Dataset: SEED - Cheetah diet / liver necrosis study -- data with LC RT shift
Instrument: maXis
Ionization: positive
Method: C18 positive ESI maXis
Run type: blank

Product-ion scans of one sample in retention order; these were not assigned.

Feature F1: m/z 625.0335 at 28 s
<ms2>
<ion mz="393.971" rel="3"/>
<ion mz="455.987" rel="2"/>
<ion mz="475.993" rel="3"/>
<ion mz="477.991" rel="4"/>
<ion mz="540.007" rel="12"/>
<ion mz="558.019" rel="4"/>
<ion mz="622.029" rel="100"/>
<ion mz="623.031" rel="17"/>
</ms2>

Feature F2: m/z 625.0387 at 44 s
<ms2>
<ion mz="393.971" rel="3"/>
<ion mz="475.994" rel="3"/>
<ion mz="477.991" rel="4"/>
<ion mz="540.006" rel="12"/>
<ion mz="558.017" rel="4"/>
<ion mz="622.029" rel="100"/>
<ion mz="623.032" rel="18"/>
</ms2>

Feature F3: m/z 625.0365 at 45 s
<ms2>
<ion mz="393.970" rel="3"/>
<ion mz="413.977" rel="2"/>
<ion mz="455.988" rel="3"/>
<ion mz="475.995" rel="3"/>
<ion mz="477.990" rel="5"/>
<ion mz="540.006" rel="12"/>
<ion mz="558.018" rel="4"/>
<ion mz="622.029" rel="100"/>
<ion mz="623.031" rel="17"/>
</ms2>

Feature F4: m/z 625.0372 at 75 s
<ms2>
<ion mz="393.972" rel="3"/>
<ion mz="455.987" rel="3"/>
<ion mz="475.994" rel="3"/>
<ion mz="477.990" rel="5"/>
<ion mz="540.006" rel="12"/>
<ion mz="558.016" rel="4"/>
<ion mz="622.029" rel="100"/>
<ion mz="623.031" rel="17"/>
</ms2>

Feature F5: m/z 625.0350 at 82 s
<ms2>
<ion mz="393.971" rel="2"/>
<ion mz="413.977" rel="2"/>
<ion mz="455.989" rel="2"/>
<ion mz="475.995" rel="3"/>
<ion mz="477.989" rel="5"/>
<ion mz="540.007" rel="11"/>
<ion mz="558.016" rel="3"/>
<ion mz="622.029" rel="100"/>
<ion mz="623.032" rel="17"/>
</ms2>

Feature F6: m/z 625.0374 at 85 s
<ms2>
<ion mz="393.971" rel="3"/>
<ion mz="455.988" rel="2"/>
<ion mz="475.994" rel="3"/>
<ion mz="477.990" rel="4"/>
<ion mz="540.007" rel="12"/>
<ion mz="558.017" rel="4"/>
<ion mz="622.029" rel="100"/>
<ion mz="623.031" rel="17"/>
</ms2>

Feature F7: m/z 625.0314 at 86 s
<ms2>
<ion mz="393.971" rel="3"/>
<ion mz="475.995" rel="3"/>
<ion mz="477.990" rel="5"/>
<ion mz="540.006" rel="11"/>
<ion mz="558.016" rel="3"/>
<ion mz="622.029" rel="100"/>
<ion mz="623.032" rel="16"/>
</ms2>

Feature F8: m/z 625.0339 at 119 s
<ms2>
<ion mz="393.971" rel="3"/>
<ion mz="413.977" rel="2"/>
<ion mz="455.989" rel="3"/>
<ion mz="475.994" rel="3"/>
<ion mz="477.990" rel="5"/>
<ion mz="540.006" rel="13"/>
<ion mz="558.016" rel="4"/>
<ion mz="622.029" rel="100"/>
<ion mz="623.031" rel="18"/>
</ms2>

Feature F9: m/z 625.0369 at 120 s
<ms2>
<ion mz="393.971" rel="3"/>
<ion mz="455.988" rel="3"/>
<ion mz="475.994" rel="2"/>
<ion mz="477.990" rel="5"/>
<ion mz="540.006" rel="13"/>
<ion mz="558.018" rel="4"/>
<ion mz="622.029" rel="100"/>
<ion mz="623.033" rel="16"/>
</ms2>

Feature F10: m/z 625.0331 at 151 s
<ms2>
<ion mz="393.970" rel="3"/>
<ion mz="455.987" rel="2"/>
<ion mz="475.994" rel="3"/>
<ion mz="477.990" rel="5"/>
<ion mz="540.007" rel="13"/>
<ion mz="558.019" rel="4"/>
<ion mz="622.029" rel="100"/>
<ion mz="623.032" rel="18"/>
</ms2>

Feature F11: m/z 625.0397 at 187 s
<ms2>
<ion mz="393.972" rel="3"/>
<ion mz="455.990" rel="3"/>
<ion mz="475.992" rel="3"/>
<ion mz="477.989" rel="5"/>
<ion mz="540.006" rel="12"/>
<ion mz="558.018" rel="3"/>
<ion mz="622.029" rel="100"/>
<ion mz="623.032" rel="17"/>
</ms2>

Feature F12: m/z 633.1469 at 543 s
<ms2>
<ion mz="123.045" rel="3"/>
<ion mz="184.891" rel="3"/>
<ion mz="285.011" rel="4"/>
<ion mz="287.009" rel="5"/>
<ion mz="299.063" rel="3"/>
<ion mz="355.073" rel="3"/>
<ion mz="357.069" rel="9"/>
<ion mz="358.060" rel="3"/>
<ion mz="633.149" rel="100"/>
</ms2>

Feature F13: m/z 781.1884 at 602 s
<ms2>
<ion mz="73.048" rel="3"/>
<ion mz="149.052" rel="2"/>
<ion mz="225.043" rel="3"/>
<ion mz="286.006" rel="2"/>
<ion mz="299.063" rel="5"/>
<ion mz="342.020" rel="2"/>
<ion mz="355.078" rel="4"/>
<ion mz="356.070" rel="3"/>
<ion mz="357.068" rel="6"/>
<ion mz="358.070" rel="2"/>
<ion mz="359.032" rel="3"/>
<ion mz="373.100" rel="2"/>
<ion mz="431.094" rel="2"/>
<ion mz="781.187" rel="100"/>
</ms2>

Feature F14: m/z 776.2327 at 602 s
<ms2>
<ion mz="223.065" rel="24"/>
<ion mz="224.067" rel="14"/>
<ion mz="281.050" rel="16"/>
<ion mz="285.012" rel="23"/>
<ion mz="299.061" rel="38"/>
<ion mz="355.070" rel="100"/>
<ion mz="356.069" rel="42"/>
<ion mz="357.071" rel="24"/>
<ion mz="359.030" rel="44"/>
<ion mz="371.102" rel="44"/>
<ion mz="372.105" rel="17"/>
<ion mz="373.102" rel="14"/>
<ion mz="429.094" rel="16"/>
<ion mz="430.095" rel="15"/>
</ms2>

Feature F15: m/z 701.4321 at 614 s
<ms2>
<ion mz="80.949" rel="10"/>
<ion mz="90.976" rel="5"/>
<ion mz="123.045" rel="5"/>
<ion mz="181.083" rel="6"/>
<ion mz="197.074" rel="5"/>
<ion mz="209.079" rel="6"/>
<ion mz="211.097" rel="4"/>
<ion mz="235.092" rel="4"/>
<ion mz="239.126" rel="4"/>
<ion mz="311.146" rel="4"/>
<ion mz="698.429" rel="4"/>
<ion mz="698.495" rel="5"/>
<ion mz="699.001" rel="5"/>
<ion mz="701.432" rel="100"/>
</ms2>

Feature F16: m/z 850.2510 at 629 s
<ms2>
<ion mz="223.066" rel="19"/>
<ion mz="281.052" rel="16"/>
<ion mz="285.011" rel="14"/>
<ion mz="299.060" rel="32"/>
<ion mz="355.070" rel="100"/>
<ion mz="356.071" rel="46"/>
<ion mz="357.070" rel="21"/>
<ion mz="359.026" rel="28"/>
<ion mz="360.027" rel="12"/>
<ion mz="371.102" rel="34"/>
<ion mz="373.098" rel="16"/>
<ion mz="429.088" rel="22"/>
<ion mz="430.089" rel="12"/>
<ion mz="445.116" rel="12"/>
</ms2>

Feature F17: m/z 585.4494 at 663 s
<ms2>
<ion mz="123.041" rel="9"/>
<ion mz="132.988" rel="7"/>
<ion mz="179.105" rel="4"/>
<ion mz="209.078" rel="7"/>
<ion mz="211.093" rel="3"/>
<ion mz="253.108" rel="5"/>
<ion mz="295.152" rel="4"/>
<ion mz="297.122" rel="4"/>
<ion mz="323.148" rel="4"/>
<ion mz="529.383" rel="5"/>
<ion mz="582.367" rel="12"/>
<ion mz="583.297" rel="5"/>
<ion mz="583.368" rel="5"/>
<ion mz="585.450" rel="100"/>
</ms2>

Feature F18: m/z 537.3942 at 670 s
<ms2>
<ion mz="80.947" rel="38"/>
<ion mz="90.978" rel="35"/>
<ion mz="123.043" rel="59"/>
<ion mz="137.059" rel="34"/>
<ion mz="181.083" rel="51"/>
<ion mz="197.080" rel="67"/>
<ion mz="209.079" rel="57"/>
<ion mz="223.097" rel="35"/>
<ion mz="237.109" rel="48"/>
<ion mz="282.277" rel="54"/>
<ion mz="295.152" rel="41"/>
<ion mz="408.795" rel="46"/>
<ion mz="535.325" rel="42"/>
<ion mz="537.398" rel="100"/>
</ms2>

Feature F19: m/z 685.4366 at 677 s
<ms2>
<ion mz="226.952" rel="1"/>
<ion mz="685.437" rel="100"/>
</ms2>

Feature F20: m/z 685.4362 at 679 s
<ms2>
<ion mz="685.436" rel="100"/>
</ms2>

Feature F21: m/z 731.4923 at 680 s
<ms2>
<ion mz="69.045" rel="2"/>
<ion mz="158.966" rel="3"/>
<ion mz="226.954" rel="3"/>
<ion mz="686.440" rel="24"/>
<ion mz="687.442" rel="100"/>
<ion mz="688.445" rel="16"/>
<ion mz="689.446" rel="3"/>
</ms2>

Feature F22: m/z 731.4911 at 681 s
<ms2>
<ion mz="123.040" rel="5"/>
<ion mz="158.966" rel="9"/>
<ion mz="162.999" rel="3"/>
<ion mz="189.011" rel="3"/>
<ion mz="226.955" rel="5"/>
<ion mz="249.103" rel="3"/>
<ion mz="294.940" rel="4"/>
<ion mz="469.244" rel="3"/>
<ion mz="686.442" rel="22"/>
<ion mz="687.293" rel="3"/>
<ion mz="687.443" rel="100"/>
<ion mz="688.444" rel="20"/>
<ion mz="689.452" rel="5"/>
<ion mz="729.357" rel="3"/>
</ms2>

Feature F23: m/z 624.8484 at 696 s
<ms2>
<ion mz="90.977" rel="3"/>
<ion mz="123.041" rel="3"/>
<ion mz="158.964" rel="5"/>
<ion mz="181.086" rel="3"/>
<ion mz="216.922" rel="6"/>
<ion mz="226.952" rel="12"/>
<ion mz="270.980" rel="2"/>
<ion mz="287.952" rel="2"/>
<ion mz="477.987" rel="4"/>
<ion mz="540.005" rel="8"/>
<ion mz="558.014" rel="3"/>
<ion mz="622.029" rel="100"/>
<ion mz="622.421" rel="3"/>
<ion mz="623.030" rel="18"/>
</ms2>

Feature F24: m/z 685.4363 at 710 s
<ms2>
<ion mz="153.053" rel="3"/>
<ion mz="158.964" rel="6"/>
<ion mz="177.094" rel="2"/>
<ion mz="193.088" rel="3"/>
<ion mz="211.098" rel="2"/>
<ion mz="216.923" rel="6"/>
<ion mz="226.951" rel="5"/>
<ion mz="237.109" rel="6"/>
<ion mz="267.122" rel="3"/>
<ion mz="294.936" rel="2"/>
<ion mz="311.152" rel="2"/>
<ion mz="683.338" rel="3"/>
<ion mz="683.424" rel="6"/>
<ion mz="685.437" rel="100"/>
</ms2>

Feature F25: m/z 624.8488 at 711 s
<ms2>
<ion mz="158.966" rel="8"/>
<ion mz="216.925" rel="5"/>
<ion mz="218.922" rel="2"/>
<ion mz="226.952" rel="8"/>
<ion mz="237.110" rel="3"/>
<ion mz="393.972" rel="3"/>
<ion mz="415.973" rel="2"/>
<ion mz="475.999" rel="2"/>
<ion mz="477.990" rel="5"/>
<ion mz="540.009" rel="10"/>
<ion mz="558.016" rel="4"/>
<ion mz="621.401" rel="2"/>
<ion mz="622.030" rel="100"/>
<ion mz="623.031" rel="12"/>
</ms2>

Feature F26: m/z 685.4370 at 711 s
<ms2>
<ion mz="90.979" rel="3"/>
<ion mz="103.013" rel="3"/>
<ion mz="123.043" rel="2"/>
<ion mz="158.965" rel="9"/>
<ion mz="191.030" rel="2"/>
<ion mz="193.084" rel="2"/>
<ion mz="216.923" rel="11"/>
<ion mz="218.918" rel="3"/>
<ion mz="226.954" rel="7"/>
<ion mz="235.093" rel="2"/>
<ion mz="237.109" rel="2"/>
<ion mz="293.134" rel="2"/>
<ion mz="683.447" rel="4"/>
<ion mz="685.439" rel="100"/>
</ms2>

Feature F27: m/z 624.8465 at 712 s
<ms2>
<ion mz="132.987" rel="4"/>
<ion mz="158.964" rel="7"/>
<ion mz="197.079" rel="3"/>
<ion mz="216.922" rel="9"/>
<ion mz="226.953" rel="9"/>
<ion mz="331.957" rel="4"/>
<ion mz="393.975" rel="3"/>
<ion mz="475.989" rel="4"/>
<ion mz="477.988" rel="6"/>
<ion mz="540.008" rel="19"/>
<ion mz="558.019" rel="7"/>
<ion mz="621.420" rel="4"/>
<ion mz="622.030" rel="100"/>
<ion mz="623.031" rel="24"/>
</ms2>

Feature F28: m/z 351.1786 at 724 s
<ms2>
<ion mz="80.948" rel="15"/>
<ion mz="90.979" rel="28"/>
<ion mz="158.964" rel="6"/>
<ion mz="216.924" rel="8"/>
<ion mz="221.117" rel="6"/>
<ion mz="226.951" rel="6"/>
<ion mz="235.098" rel="11"/>
<ion mz="268.066" rel="6"/>
<ion mz="293.140" rel="15"/>
<ion mz="349.184" rel="100"/>
<ion mz="351.180" rel="21"/>
</ms2>

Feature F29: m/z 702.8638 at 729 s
<ms2>
<ion mz="90.977" rel="6"/>
<ion mz="158.965" rel="30"/>
<ion mz="226.952" rel="100"/>
<ion mz="227.956" rel="4"/>
<ion mz="294.939" rel="3"/>
<ion mz="362.927" rel="15"/>
<ion mz="430.916" rel="6"/>
</ms2>

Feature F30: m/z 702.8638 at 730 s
<ms2>
<ion mz="158.965" rel="35"/>
<ion mz="200.958" rel="5"/>
<ion mz="226.951" rel="100"/>
<ion mz="227.956" rel="9"/>
<ion mz="280.897" rel="18"/>
<ion mz="308.891" rel="5"/>
<ion mz="362.926" rel="19"/>
</ms2>
